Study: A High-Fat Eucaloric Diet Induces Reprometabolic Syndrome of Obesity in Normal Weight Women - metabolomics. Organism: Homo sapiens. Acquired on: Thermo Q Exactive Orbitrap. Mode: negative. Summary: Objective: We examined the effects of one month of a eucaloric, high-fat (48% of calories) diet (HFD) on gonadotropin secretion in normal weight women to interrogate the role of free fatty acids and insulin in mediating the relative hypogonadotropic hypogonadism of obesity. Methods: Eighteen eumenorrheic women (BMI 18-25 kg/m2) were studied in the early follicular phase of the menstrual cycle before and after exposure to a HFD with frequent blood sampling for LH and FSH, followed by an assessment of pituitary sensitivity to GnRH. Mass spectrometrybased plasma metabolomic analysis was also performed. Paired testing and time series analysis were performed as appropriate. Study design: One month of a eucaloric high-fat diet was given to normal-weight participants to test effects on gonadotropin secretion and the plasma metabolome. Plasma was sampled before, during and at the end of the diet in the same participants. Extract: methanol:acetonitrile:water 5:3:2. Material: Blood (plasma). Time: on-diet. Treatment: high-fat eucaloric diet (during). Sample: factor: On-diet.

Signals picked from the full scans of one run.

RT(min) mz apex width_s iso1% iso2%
1.89 268.072 1.2e5 5 - -
1.89 100.003 1.2e5 23 - -
1.89 341.001 1.0e5 4 - -
1.89 648.353 9.9e4 8 - -
1.89 239.177 7.4e4 4 - -
1.89 627.335 7.0e4 8 - -
1.89 358.014 6.7e4 5 - -
1.89 437.269 6.7e4 6 - -
1.89 131.070 5.6e4 16 - -
1.89 702.363 5.2e4 6 - -
1.89 433.226 4.8e4 3 - -
1.89 706.394 4.4e4 10 - -
1.90 129.054 2.9e5 19 - -
1.90 115.039 2.4e5 25 - -
1.90 101.023 2.3e5 21 - -
1.90 622.337 1.7e5 6 31 -
1.90 650.368 1.6e5 8 - -
1.90 636.352 1.3e5 7 38 -
1.90 590.310 1.3e5 7 42 -
1.90 275.169 1.2e5 3 - -
1.90 664.383 8.9e4 4 - -
1.90 137.023 7.5e4 14 - -
1.90 122.024 7.4e4 10 - -
1.90 117.054 6.7e4 25 - -
1.90 110.023 6.6e4 32 - -
1.90 313.239 5.3e4 2 - -
1.90 228.994 4.7e4 3 - -
1.90 279.164 3.6e5 2 17 -
1.90 634.337 3.4e5 8 32 -
1.90 664.348 2.9e5 8 33 -
1.90 297.066 2.1e5 4 - -
1.90 551.254 1.8e5 2 - -
1.90 143.070 1.3e5 25 - -
1.90 595.289 1.0e5 2 - -
1.90 660.353 1.0e5 6 - -
1.90 662.332 9.7e4 9 - -
1.90 271.229 8.4e4 6 - -
1.90 241.039 7.9e4 3 - -
1.90 676.348 7.6e4 8 - -
1.90 678.399 7.3e4 9 - -
